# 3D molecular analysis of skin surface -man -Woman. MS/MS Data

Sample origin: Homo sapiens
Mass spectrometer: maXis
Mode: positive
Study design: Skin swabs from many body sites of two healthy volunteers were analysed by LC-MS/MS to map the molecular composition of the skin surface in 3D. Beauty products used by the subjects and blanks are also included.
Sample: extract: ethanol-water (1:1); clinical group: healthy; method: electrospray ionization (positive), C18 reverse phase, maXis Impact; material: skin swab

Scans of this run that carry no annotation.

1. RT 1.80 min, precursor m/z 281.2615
• 121.1050=903
• 133.0889=768
• 143.1036=634
• 187.1484=730
• 197.0831=884
• 199.0998=826
• 203.9504=999
• 221.0354=768
• 222.0139=692
• 223.0977=692
• 229.1272=634
• 236.9987=711
• 265.2083=653
• 278.9481=845

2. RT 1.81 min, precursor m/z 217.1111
• 98.9794=259
• 100.9692=207
• 129.0992=207
• 129.9350=212
• 139.0710=203
• 143.1154=283
• 144.0819=627
• 156.1009=212
• 157.0147=207
• 174.9895=217
• 183.1032=999
• 186.1043=273
• 192.9975=203
• 201.1125=372

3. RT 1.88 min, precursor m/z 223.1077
• 96.0514=980
• 137.1346=999
• 141.9346=867
• 141.9585=848
• 159.9660=867
• 171.1205=961
• 175.9968=980
• 177.8683=848
• 182.9804=867
• 187.0203=999
• 191.0039=980
• 196.1120=867
• 197.0132=942
• 221.1547=867

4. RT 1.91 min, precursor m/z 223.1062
• 96.9449=672
• 136.9367=908
• 141.9561=763
• 159.0187=799
• 167.1145=944
• 175.0005=926
• 182.9659=690
• 187.1566=854
• 190.8940=872
• 205.0775=817
• 207.0486=999
• 207.0994=963
• 209.0522=490
• 221.0815=690

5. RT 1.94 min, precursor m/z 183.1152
• 97.9705=519
• 125.0615=370
• 136.0718=390
• 138.0288=589
• 139.9621=500
• 141.9682=370
• 165.0928=999
• 167.1044=220
• 174.0541=649
• 181.0491=470
• 181.0785=390

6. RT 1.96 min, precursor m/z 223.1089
• 137.0951=593
• 153.9722=515
• 158.0214=780
• 167.0271=624
• 174.9926=593
• 177.0096=500
• 177.0573=624
• 178.9850=624
• 185.0174=812
• 200.9828=671
• 205.1971=593
• 207.0915=515
• 207.1431=999
• 221.0696=780

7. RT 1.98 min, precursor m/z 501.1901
• 98.9893=908
• 123.0398=890
• 186.8217=872
• 260.0224=999
• 280.1490=690
• 284.1201=963
• 299.1436=872
• 303.1358=836
• 326.9568=726
• 441.1582=836
• 444.6889=908
• 477.3853=781
• 493.9229=708
• 495.0957=708

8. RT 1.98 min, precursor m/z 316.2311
• 114.0877=633
• 124.1172=683
• 159.0712=733
• 177.1153=300
• 181.0755=516
• 203.1439=699
• 210.9640=649
• 216.1241=733
• 245.8603=783
• 281.2493=350
• 283.1683=633
• 293.1914=999
• 297.2364=366

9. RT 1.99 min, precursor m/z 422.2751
• 123.0476=182
• 139.0414=319
• 163.0413=154
• 205.1114=158
• 207.0283=189
• 207.0672=161
• 223.0962=421
• 225.1080=179
• 229.8445=158
• 260.1026=158
• 291.0846=999
• 296.0949=172
• 296.1943=172
• 385.0409=168

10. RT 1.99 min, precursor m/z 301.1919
• 113.0993=547
• 123.0398=463
• 128.9884=473
• 137.0621=505
• 161.0552=494
• 167.1066=494
• 181.0675=452
• 209.0577=484
• 226.0557=515
• 240.2571=547
• 246.8911=526
• 254.0054=620
• 268.0606=568
• 283.1748=999

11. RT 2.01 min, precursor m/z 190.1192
• 126.9914=310
• 128.9886=401
• 142.9868=265
• 144.1009=999
• 149.9638=348
• 166.9780=288
• 167.9751=590
• 172.1085=386
• 172.9816=379
• 188.1268=484

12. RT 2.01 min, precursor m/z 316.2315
• 149.0562=950
• 151.0429=753
• 171.1491=606
• 175.1134=917
• 185.0767=671
• 185.1038=803
• 199.1895=769
• 216.0058=704
• 257.0912=622
• 263.0915=999
• 277.0930=769
• 281.0991=900
• 297.2569=704
• 299.1539=966

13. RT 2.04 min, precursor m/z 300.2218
• 122.0375=297
• 123.0464=351
• 123.1215=397
• 136.0182=366
• 137.0599=999
• 169.0545=343
• 169.0752=343
• 242.0898=297
• 259.0670=450
• 273.0761=366
• 281.2527=420
• 283.1740=320
• 285.1173=282
• 290.0038=336

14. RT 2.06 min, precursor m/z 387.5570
• 139.0404=856
• 151.0429=981
• 167.0320=999
• 199.0715=731
• 223.0913=731
• 250.0153=910
• 259.0893=803
• 276.9008=892
• 291.0910=820
• 299.0747=714
• 302.8932=714
• 305.1625=839
• 366.6849=892
• 385.1877=945

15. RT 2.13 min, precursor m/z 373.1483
• 139.0498=682
• 192.1496=666
• 205.1228=714
• 233.0871=682
• 252.0554=841
• 265.0882=587
• 267.1041=619
• 277.0367=555
• 288.1428=698
• 292.0611=523
• 311.2556=761
• 312.3449=825
• 325.0487=666
• 354.2209=999

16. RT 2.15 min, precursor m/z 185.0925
• 95.0110=657
• 95.0883=885
• 98.9596=571
• 123.0795=685
• 125.0656=700
• 127.0408=614
• 139.0357=728
• 140.0418=642
• 152.9615=642
• 153.0545=999
• 154.0592=585
• 155.0347=714
• 168.1114=799
• 183.0921=585

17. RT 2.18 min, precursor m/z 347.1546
• 110.0356=194
• 127.0362=102
• 153.0539=211
• 154.0607=374
• 155.0359=102
• 170.0655=111
• 176.0891=182
• 185.0813=999
• 186.0824=96
• 197.0856=96
• 253.1370=107
• 309.1280=140
• 327.0862=98
• 345.1667=107

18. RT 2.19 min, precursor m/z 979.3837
• 114.1004=208
• 258.9708=173
• 318.1289=182
• 411.1078=199
• 415.2825=173
• 435.1885=212
• 501.1597=999
• 502.1545=268
• 503.1607=177
• 680.9938=203
• 773.9887=225
• 794.0037=242
• 977.4301=177
• 977.7412=177

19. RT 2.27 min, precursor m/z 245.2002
• 123.0441=515
• 123.1214=646
• 129.0670=545
• 132.1032=545
• 133.9580=485
• 153.0230=505
• 169.0880=495
• 183.1028=485
• 194.0438=676
• 197.1415=485
• 207.1370=485
• 211.1382=999
• 243.1241=555
• 243.2310=878

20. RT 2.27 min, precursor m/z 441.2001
• 114.0557=856
• 137.0598=523
• 179.0672=761
• 225.1230=904
• 230.1099=666
• 238.1302=713
• 257.1421=999
• 283.1405=888
• 342.0863=935
• 352.1936=666
• 384.1898=586
• 385.2125=634
• 421.1476=602
• 438.3827=555

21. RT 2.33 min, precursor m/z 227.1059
• 103.1160=395
• 121.1004=527
• 125.0967=549
• 165.0598=428
• 166.0636=999
• 167.0708=582
• 169.0452=527
• 191.1026=428
• 195.0652=516
• 198.1262=615
• 209.0804=472
• 210.0869=428
• 211.0996=483
• 225.1498=406

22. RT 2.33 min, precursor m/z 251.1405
• 75.9009=999
• 141.9771=478
• 170.9511=506
• 176.9880=549
• 181.0833=746
• 193.0830=605
• 193.9966=661
• 203.0755=661
• 205.0741=802
• 209.0804=703
• 217.1126=520
• 230.9861=492
• 231.0950=562
• 249.1159=731

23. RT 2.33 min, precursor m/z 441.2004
• 115.0888=963
• 118.0668=624
• 219.2437=642
• 239.0707=624
• 279.1371=892
• 281.0788=785
• 281.1022=714
• 284.0762=999
• 290.9565=660
• 291.0787=678
• 377.3048=749
• 408.3522=696
• 423.0766=678
• 439.1995=696

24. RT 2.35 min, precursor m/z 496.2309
• 185.0854=999
• 190.0561=352
• 209.0850=279
• 226.1574=289
• 227.0873=426
• 251.1304=273
• 317.1176=368
• 325.1815=252
• 329.1229=279
• 342.1196=247
• 360.1143=237
• 426.1115=242
• 428.1103=258
• 453.1301=258

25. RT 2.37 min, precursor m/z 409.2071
• 120.0887=686
• 161.1032=862
• 184.0710=607
• 221.0807=842
• 235.0266=784
• 279.2173=784
• 326.0543=823
• 355.1656=686
• 356.6566=999
• 359.0541=842
• 359.7106=784
• 391.1058=666
• 392.2598=705
• 405.9796=647

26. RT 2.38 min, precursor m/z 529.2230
• 143.9690=505
• 155.0311=494
• 176.9883=494
• 213.0765=517
• 266.0093=517
• 299.1781=573
• 347.1458=539
• 351.1471=505
• 409.1173=517
• 414.1846=494
• 447.2527=528
• 497.1127=517
• 514.1842=999
• 527.2718=707

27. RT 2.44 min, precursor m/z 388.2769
• 93.0732=191
• 148.0978=185
• 149.0951=237
• 151.1481=181
• 161.1360=240
• 187.9767=174
• 189.1339=174
• 194.0717=195
• 207.1371=999
• 207.1743=188
• 208.1507=237
• 330.1672=181
• 371.2291=682
• 372.2189=219

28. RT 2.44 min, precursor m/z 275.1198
• 129.0703=477
• 145.0862=250
• 156.0796=290
• 157.0820=301
• 159.0925=460
• 167.0706=255
• 168.0787=443
• 176.1420=267
• 188.0676=494
• 202.0862=999
• 203.0758=301
• 238.0843=392
• 240.0643=534
• 244.0786=318

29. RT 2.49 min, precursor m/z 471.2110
• 79.8876=373
• 153.0232=357
• 163.0592=357
• 177.0519=428
• 203.0816=388
• 216.0440=333
• 225.0755=349
• 277.1163=349
• 283.1417=658
• 316.1870=333
• 424.4579=428
• 456.2749=388
• 469.1677=999
• 469.2289=388

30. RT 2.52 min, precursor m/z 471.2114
• 180.0435=587
• 183.0600=599
• 186.1261=599
• 193.0225=587
• 232.0706=625
• 247.1509=562
• 261.1181=599
• 278.0979=562
• 281.1361=574
• 303.1187=599
• 333.0921=599
• 388.1912=762
• 468.1939=999
• 469.1826=837

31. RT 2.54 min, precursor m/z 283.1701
• 99.0804=508
• 110.9990=398
• 193.1302=406
• 207.0998=449
• 227.0741=500
• 229.0697=423
• 236.0769=440
• 242.0824=711
• 251.0855=796
• 265.1439=567
• 265.1719=482
• 272.7867=466
• 281.1358=999
• 281.1725=449

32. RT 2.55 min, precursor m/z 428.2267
• 114.0664=505
• 124.9999=999
• 130.1073=670
• 182.9441=736
• 184.0732=505
• 208.0546=538
• 213.0502=626
• 251.0674=538
• 318.1041=692
• 405.6827=670
• 421.2574=703
• 425.2492=713
• 426.0497=637
• 426.0650=615

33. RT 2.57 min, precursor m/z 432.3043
• 107.0841=257
• 110.0722=229
• 177.1131=235
• 213.0444=235
• 242.9948=251
• 255.0658=257
• 263.0864=251
• 300.2392=235
• 386.1311=240
• 397.2614=251
• 415.2546=999
• 416.2578=393
• 430.1510=235
• 430.2170=273

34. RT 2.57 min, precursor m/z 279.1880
• 121.1027=948
• 131.1058=695
• 144.0215=847
• 154.0934=847
• 166.0880=779
• 183.1083=695
• 188.0204=644
• 229.0457=728
• 244.1159=999
• 247.1538=678
• 249.0942=847
• 250.0594=644
• 262.0995=762
• 263.1251=678

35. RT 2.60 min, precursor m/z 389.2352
• 149.0248=436
• 183.0628=418
• 207.0658=445
• 223.1422=400
• 229.0339=418
• 233.1501=436
• 252.1410=454
• 275.1299=518
• 338.1635=409
• 342.1639=418
• 377.4604=490
• 384.4617=999
• 384.7070=672
• 385.2171=409

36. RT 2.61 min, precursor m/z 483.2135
• 120.0757=741
• 136.0508=790
• 137.0579=773
• 169.1012=741
• 233.0600=854
• 234.1276=773
• 251.0802=822
• 257.1329=805
• 289.1337=999
• 313.0983=741
• 315.1187=790
• 339.2548=983
• 426.3337=741
• 439.2671=983

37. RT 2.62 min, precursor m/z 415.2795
• 133.0869=999
• 145.0504=467
• 148.0037=409
• 151.0406=418
• 177.1144=647
• 184.0792=451
• 250.0766=475
• 282.1447=500
• 300.0911=418
• 311.0312=442
• 370.1192=434
• 371.2366=459
• 410.2574=467
• 413.1768=409

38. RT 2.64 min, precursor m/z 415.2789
• 133.0871=962
• 134.0455=867
• 177.1123=716
• 203.0473=848
• 213.1227=886
• 221.1436=773
• 255.0752=735
• 265.2015=811
• 271.0933=735
• 285.1407=999
• 317.1747=924
• 327.1977=867
• 411.7537=924
• 413.0793=848

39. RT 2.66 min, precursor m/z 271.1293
• 113.9071=714
• 119.0898=714
• 134.0525=698
• 150.9867=777
• 171.0788=809
• 188.1078=920
• 195.1739=714
• 209.1152=714
• 211.0970=841
• 211.1432=872
• 212.0859=761
• 219.1497=999
• 222.1175=904
• 237.9277=777

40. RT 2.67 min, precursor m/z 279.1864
• 107.0491=253
• 120.0407=366
• 120.0810=999
• 147.0488=293
• 167.0680=300
• 168.0985=306
• 170.0418=286
• 191.1414=346
• 211.0772=366
• 225.0836=306
• 231.1225=266
• 237.0601=333
• 251.1022=273
• 265.0883=293

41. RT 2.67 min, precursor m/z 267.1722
• 155.0608=445
• 157.0796=445
• 174.9950=455
• 179.0913=495
• 190.0095=475
• 207.0942=623
• 208.0375=574
• 213.1114=455
• 222.0968=732
• 229.1481=445
• 249.0786=564
• 250.1444=504
• 265.1028=772
• 265.1390=999

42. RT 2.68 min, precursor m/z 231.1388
• 92.0069=634
• 107.0841=451
• 110.9760=537
• 124.0795=483
• 129.0902=430
• 153.0182=473
• 153.0953=666
• 157.0834=623
• 157.1095=999
• 157.1394=569
• 182.9684=516
• 213.0502=548
• 213.1104=483
• 229.1722=666

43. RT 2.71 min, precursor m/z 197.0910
• 93.9931=703
• 107.0470=500
• 109.0639=390
• 125.0612=640
• 125.1302=437
• 127.1103=546
• 139.0521=500
• 145.0646=718
• 153.0452=749
• 153.0871=609
• 161.0500=999
• 163.0768=624
• 181.0861=484
• 195.0959=734

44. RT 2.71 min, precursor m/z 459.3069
• 113.0781=553
• 115.0568=500
• 131.0476=531
• 133.0886=584
• 158.0712=542
• 177.1155=999
• 221.1456=680
• 235.0905=542
• 252.1627=606
• 353.2084=574
• 358.2021=723
• 373.2533=510
• 419.0627=510
• 426.0497=648

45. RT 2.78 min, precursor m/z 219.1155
• 103.0575=556
• 105.0040=366
• 115.0535=338
• 130.0755=352
• 142.0911=352
• 155.0484=394
• 156.0561=387
• 158.0412=338
• 158.0748=359
• 169.0596=345
• 177.0437=331
• 188.0761=408
• 189.0902=999
• 191.1058=584

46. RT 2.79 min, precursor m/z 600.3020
• 159.0787=165
• 184.8629=162
• 189.0920=239
• 191.0367=178
• 219.1113=168
• 249.1135=818
• 250.1139=281
• 267.1214=999
• 281.1024=162
• 306.8823=162
• 343.2100=171
• 522.2249=155
• 530.9885=200
• 586.9418=181

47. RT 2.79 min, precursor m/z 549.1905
• 186.0798=843
• 211.0708=702
• 307.1074=687
• 323.1713=827
• 330.1309=702
• 374.7659=859
• 399.0760=859
• 446.4993=999
• 493.2419=905
• 506.6799=843
• 526.6044=999
• 532.2136=827
• 547.1533=983
• 547.2001=734

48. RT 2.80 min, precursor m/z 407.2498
• 137.0647=806
• 166.0588=725
• 171.0607=725
• 181.0060=999
• 190.1139=821
• 206.0989=821
• 209.1125=725
• 221.0808=757
• 245.1339=838
• 249.1132=886
• 298.7309=741
• 308.1110=757
• 320.0703=709
• 396.7224=773

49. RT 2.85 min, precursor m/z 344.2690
• 116.0731=518
• 163.0718=473
• 181.0504=571
• 189.0123=473
• 207.1429=490
• 213.1536=999
• 227.1822=482
• 249.1979=455
• 255.1485=446
• 277.0699=508
• 286.0590=508
• 293.1846=490
• 297.0889=446
• 325.1960=464

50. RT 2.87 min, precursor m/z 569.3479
• 137.0554=530
• 197.0887=540
• 209.1060=510
• 249.1077=835
• 251.1086=530
• 291.1438=621
• 323.1469=866
• 361.1653=571
• 477.1813=520
• 521.1708=581
• 527.2902=999
• 538.8134=550
• 566.3617=520
• 567.8155=703

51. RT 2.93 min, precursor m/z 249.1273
• 105.0326=570
• 112.1130=581
• 128.0679=744
• 143.0986=570
• 176.0865=651
• 185.0550=511
• 187.1454=616
• 194.1292=534
• 204.0808=570
• 210.0630=523
• 218.0962=581
• 223.0675=558
• 228.0978=639
• 233.0718=999

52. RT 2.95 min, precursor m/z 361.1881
• 101.0211=580
• 110.0262=569
• 121.0654=559
• 137.0600=591
• 167.0731=559
• 181.0834=999
• 203.1154=559
• 225.0932=902
• 237.0474=548
• 242.0959=569
• 285.1148=902
• 287.0931=945
• 317.1317=730
• 331.1441=559

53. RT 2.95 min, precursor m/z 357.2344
• 113.0548=571
• 123.1192=538
• 143.0177=648
• 149.0926=560
• 227.1762=835
• 250.1540=615
• 265.2599=560
• 268.0611=582
• 309.0335=483
• 311.0940=549
• 313.0945=549
• 343.1067=505
• 349.6772=648
• 355.1858=999

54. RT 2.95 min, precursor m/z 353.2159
• 95.1019=342
• 115.0888=342
• 185.8735=315
• 191.1138=322
• 241.1122=368
• 259.0669=355
• 267.1236=335
• 274.1228=335
• 301.1777=269
• 311.1046=381
• 315.0942=342
• 336.2371=335
• 337.2268=302
• 351.1730=999

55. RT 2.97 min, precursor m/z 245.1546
• 97.1017=729
• 109.0682=777
• 143.1012=460
• 151.0773=650
• 161.0073=793
• 165.1267=761
• 171.1022=745
• 172.1087=999
• 192.1416=808
• 207.1001=602
• 209.1167=698
• 211.1376=682
• 217.0456=666
• 227.1314=825

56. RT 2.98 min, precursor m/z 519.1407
• 122.0727=431
• 167.9723=519
• 207.0686=431
• 237.0661=460
• 248.0935=450
• 283.0848=450
• 284.1271=441
• 295.0141=490
• 300.0912=450
• 322.0208=490
• 325.0993=441
• 491.1674=431
• 510.5942=490
• 516.2139=999

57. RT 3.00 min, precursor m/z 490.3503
• 133.0874=282
• 162.0657=183
• 163.0758=221
• 177.1122=187
• 191.1305=194
• 217.9877=175
• 235.1488=233
• 240.7635=225
• 297.2057=183
• 309.1923=179
• 473.2207=179
• 473.2920=999
• 474.3241=248
• 475.3065=233

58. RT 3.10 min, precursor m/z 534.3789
• 107.0883=482
• 125.0457=473
• 162.0671=410
• 203.0703=464
• 206.0789=508
• 211.1781=410
• 267.1499=856
• 293.1814=491
• 321.1393=419
• 474.1475=580
• 496.3101=437
• 506.4385=713
• 517.3170=999
• 518.3317=419

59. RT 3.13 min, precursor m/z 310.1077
• 87.8776=571
• 126.1027=514
• 130.9987=495
• 159.9810=542
• 176.0733=514
• 205.0259=523
• 205.1285=504
• 211.0738=885
• 219.1025=514
• 237.0965=599
• 261.0760=504
• 291.0967=542
• 293.1129=695
• 308.1580=999

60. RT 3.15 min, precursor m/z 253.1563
• 109.1034=787
• 118.9898=696
• 151.1113=787
• 183.0436=999
• 185.8762=620
• 187.0828=620
• 207.0952=711
• 217.0922=741
• 231.0498=590
• 233.0748=681
• 233.1539=651
• 234.0785=681
• 237.1148=636
• 237.2650=756

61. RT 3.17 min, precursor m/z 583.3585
• 129.0969=139
• 138.0262=131
• 165.1009=168
• 211.0973=150
• 265.1043=142
• 301.1363=137
• 330.1237=131
• 333.9022=147
• 395.2024=999
• 396.2030=231
• 398.1185=137
• 565.3187=142
• 580.2354=147
• 581.2605=152

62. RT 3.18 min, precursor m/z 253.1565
• 114.0643=721
• 138.9395=999
• 151.1554=819
• 161.0551=606
• 169.1192=753
• 181.1129=852
• 206.0901=769
• 211.0998=999
• 228.0648=639
• 228.1640=802
• 233.0810=769
• 235.2096=590
• 236.1200=769
• 251.0548=688

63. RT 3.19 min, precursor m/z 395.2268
• 107.9881=771
• 109.0329=929
• 119.0769=753
• 205.0517=736
• 211.0923=824
• 225.0756=999
• 227.1794=701
• 301.0676=718
• 306.2241=701
• 312.9118=718
• 319.1168=929
• 320.1664=929
• 339.1376=718
• 393.2366=859

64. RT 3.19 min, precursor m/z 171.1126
• 107.0842=170
• 109.0100=330
• 110.9782=401
• 115.0548=366
• 125.0969=392
• 127.0745=419
• 135.0799=999
• 145.0648=98
• 149.9737=250
• 150.9746=473
• 153.0922=312

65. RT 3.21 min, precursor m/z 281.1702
• 81.9552=566
• 125.0612=477
• 129.0698=611
• 133.0682=999
• 152.0474=577
• 167.9076=644
• 183.1038=477
• 189.1245=489
• 207.0369=611
• 246.1974=555
• 246.2318=511
• 279.1177=722
• 279.1387=599
• 279.1673=688

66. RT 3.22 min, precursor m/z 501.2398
• 125.1213=851
• 165.0958=720
• 182.0543=704
• 193.8306=688
• 200.1062=720
• 219.1291=819
• 267.1497=803
• 279.0642=819
• 431.2290=770
• 452.6982=999
• 463.1486=770
• 481.1583=753
• 496.1502=835
• 499.2505=786

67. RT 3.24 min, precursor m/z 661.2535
• 140.9901=373
• 178.0593=457
• 181.0492=993
• 317.1357=349
• 325.1024=445
• 343.0986=999
• 343.1324=674
• 437.2667=367
• 471.5287=373
• 523.2485=367
• 599.3151=421
• 647.0431=385
• 650.6828=385
• 652.6133=343

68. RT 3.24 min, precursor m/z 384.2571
• 145.9792=577
• 155.1004=556
• 199.1191=597
• 221.1339=999
• 223.1685=484
• 244.1493=546
• 255.1006=494
• 265.1593=536
• 323.1390=515
• 351.0890=494
• 355.0977=525
• 365.1811=525
• 367.2414=700
• 382.1932=710

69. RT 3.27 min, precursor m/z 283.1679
• 107.8475=843
• 151.0552=764
• 155.1377=804
• 161.1007=980
• 167.0706=843
• 168.0625=941
• 181.1211=999
• 207.1486=980
• 213.1142=784
• 219.1439=764
• 225.1143=941
• 263.1317=843
• 263.1639=764
• 281.1680=999

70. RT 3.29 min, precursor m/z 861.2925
• 186.8975=651
• 219.0142=620
• 241.0536=711
• 247.0506=681
• 251.1652=878
• 303.1219=711
• 335.1872=651
• 454.2959=893
• 457.1593=651
• 516.1127=711
• 534.1392=666
• 543.0760=999
• 678.2497=817
• 821.5197=726

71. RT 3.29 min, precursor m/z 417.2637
• 123.0442=424
• 167.0691=424
• 177.1143=491
• 187.1101=424
• 188.0996=866
• 205.0823=824
• 232.1267=549
• 283.1583=408
• 373.2125=533
• 394.1143=424
• 400.2114=458
• 401.1860=533
• 406.2479=999
• 415.2397=516

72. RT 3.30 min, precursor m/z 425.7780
• 135.0821=547
• 273.0334=558
• 290.9773=526
• 327.1619=873
• 343.1143=694
• 365.1699=620
• 406.2442=558
• 407.2596=558
• 417.2349=999
• 418.1386=662
• 418.2290=673
• 423.1882=704
• 423.2315=547
• 423.6913=579

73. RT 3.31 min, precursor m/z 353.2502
• 109.1034=273
• 121.0655=240
• 172.8926=246
• 181.0942=289
• 181.1263=257
• 243.0505=305
• 251.1683=246
• 264.1493=246
• 269.0918=246
• 283.1448=273
• 292.2481=273
• 301.0534=278
• 351.1744=999
• 351.2049=465

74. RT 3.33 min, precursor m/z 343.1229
• 91.0568=554
• 107.0518=532
• 163.0794=532
• 168.0573=521
• 169.0675=510
• 181.0517=890
• 195.1127=662
• 199.0567=521
• 207.1429=510
• 295.1574=619
• 312.1165=771
• 325.0971=999
• 326.1193=500
• 341.1634=500

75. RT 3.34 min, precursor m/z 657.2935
• 114.1026=367
• 140.0466=441
• 164.1129=404
• 181.0480=999
• 193.0832=602
• 289.0963=389
• 343.0991=543
• 421.2657=367
• 529.1606=375
• 575.4948=397
• 599.9490=411
• 654.2009=507
• 654.3652=661
• 655.2397=470

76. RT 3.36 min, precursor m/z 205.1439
• 117.0722=666
• 117.1282=757
• 143.1107=711
• 175.0846=605
• 177.9693=530
• 178.1167=575
• 189.0042=560
• 191.0067=333
• 194.0718=999
• 196.2108=242
• 203.0957=787
• 203.1184=696

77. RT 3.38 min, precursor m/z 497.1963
• 87.9206=134
• 111.0411=140
• 119.0898=140
• 151.0388=999
• 152.0392=134
• 153.0566=156
• 167.1093=134
• 170.0601=140
• 185.0805=337
• 187.1238=145
• 247.1289=148
• 295.0842=140
• 313.0998=235
• 345.0820=137

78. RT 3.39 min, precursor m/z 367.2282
• 127.0431=349
• 143.1035=373
• 173.1440=436
• 193.0833=428
• 229.0850=460
• 239.1172=428
• 248.0182=365
• 251.1310=357
• 289.1742=349
• 306.2519=579
• 309.1678=761
• 347.2517=412
• 365.1917=476
• 365.2255=999

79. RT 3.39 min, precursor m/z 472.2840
• 137.0157=584
• 183.0734=618
• 186.1234=662
• 241.1279=584
• 301.1020=629
• 315.1157=606
• 421.1160=584
• 423.1393=584
• 461.2557=999
• 461.7665=741
• 469.2461=584
• 469.2828=842
• 469.7746=875
• 470.2141=909

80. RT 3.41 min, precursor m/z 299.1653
• 103.0758=456
• 122.0793=467
• 137.0274=467
• 137.0950=521
• 145.0671=640
• 209.1153=608
• 219.1734=629
• 223.0766=478
• 229.0759=521
• 243.1035=543
• 255.0723=575
• 257.2496=999
• 270.0559=488
• 297.1645=999

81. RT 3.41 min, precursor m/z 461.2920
• 112.0879=504
• 129.1015=460
• 133.0935=504
• 136.9645=460
• 188.1078=495
• 208.0662=478
• 211.0508=426
• 232.1251=417
• 233.0873=426
• 276.1598=999
• 283.1718=426
• 374.1115=426
• 411.1324=417
• 433.1944=530

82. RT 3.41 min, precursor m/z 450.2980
• 170.0575=470
• 175.0952=480
• 207.0971=470
• 220.1024=460
• 221.1399=558
• 233.1177=637
• 369.1320=813
• 374.2502=490
• 387.1057=519
• 400.8953=470
• 410.4992=598
• 411.1432=999
• 413.2739=764
• 446.9961=519

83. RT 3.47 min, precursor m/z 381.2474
• 112.9491=592
• 133.0889=605
• 143.9212=789
• 147.0489=580
• 153.0478=728
• 197.0495=567
• 281.1827=716
• 291.1607=641
• 320.0559=617
• 332.6599=592
• 361.0972=605
• 365.2195=592
• 379.1643=999
• 379.2067=777

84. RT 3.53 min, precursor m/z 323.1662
• 132.0921=802
• 150.9818=917
• 161.1032=688
• 163.1125=786
• 177.0875=704
• 195.0852=852
• 207.1372=786
• 223.1033=933
• 226.0319=835
• 265.0138=704
• 267.1530=671
• 285.2821=999
• 303.3022=786
• 321.1565=901

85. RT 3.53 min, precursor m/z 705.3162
• 181.0505=999
• 182.0474=262
• 216.1551=182
• 290.7737=170
• 296.0951=163
• 323.1402=176
• 326.0994=163
• 327.1617=200
• 343.1037=586
• 449.3089=207
• 557.7596=170
• 562.3514=166
• 676.1111=188
• 703.1655=173

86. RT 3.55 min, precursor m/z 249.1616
• 125.0991=500
• 143.0868=716
• 177.0730=486
• 189.0150=554
• 194.0523=540
• 207.0627=824
• 209.0779=716
• 214.0623=716
• 229.0638=999
• 231.9432=608
• 233.0872=527
• 246.0226=594
• 247.0100=891
• 247.1631=540

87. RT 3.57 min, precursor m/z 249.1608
• 113.0592=960
• 117.0724=596
• 157.0998=788
• 165.0961=769
• 169.1195=788
• 187.1186=999
• 205.0804=653
• 207.1002=903
• 217.0516=653
• 227.0116=788
• 228.9256=788
• 229.2268=653
• 233.1544=653
• 247.1426=980

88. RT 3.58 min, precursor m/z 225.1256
• 99.0469=495
• 107.0843=417
• 111.0915=427
• 127.0746=437
• 127.0903=669
• 169.1169=378
• 170.0810=417
• 171.0817=524
• 182.9875=407
• 197.1224=572
• 202.9740=407
• 209.1271=417
• 221.0366=378
• 223.0996=999

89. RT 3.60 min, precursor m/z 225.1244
• 91.0683=832
• 99.0983=648
• 119.0856=869
• 121.0985=814
• 143.9954=795
• 145.9290=869
• 153.0859=999
• 155.0362=943
• 155.0709=925
• 207.0572=980
• 207.1402=721
• 209.1183=832
• 209.1615=758
• 214.1091=888

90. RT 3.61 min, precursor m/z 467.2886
• 233.0813=302
• 267.1533=322
• 337.0848=342
• 340.0912=401
• 351.2111=342
• 357.1334=309
• 365.1937=342
• 371.2381=315
• 422.0957=302
• 450.1448=309
• 450.9094=309
• 451.1841=348
• 451.2391=361
• 465.2473=999

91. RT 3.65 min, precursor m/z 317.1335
• 110.9760=634
• 123.1259=756
• 183.1003=742
• 185.0443=621
• 195.0655=567
• 199.0070=608
• 218.0611=581
• 251.0896=594
• 259.0593=999
• 284.1806=621
• 288.1666=688
• 291.1199=797
• 294.0371=648
• 315.1950=783
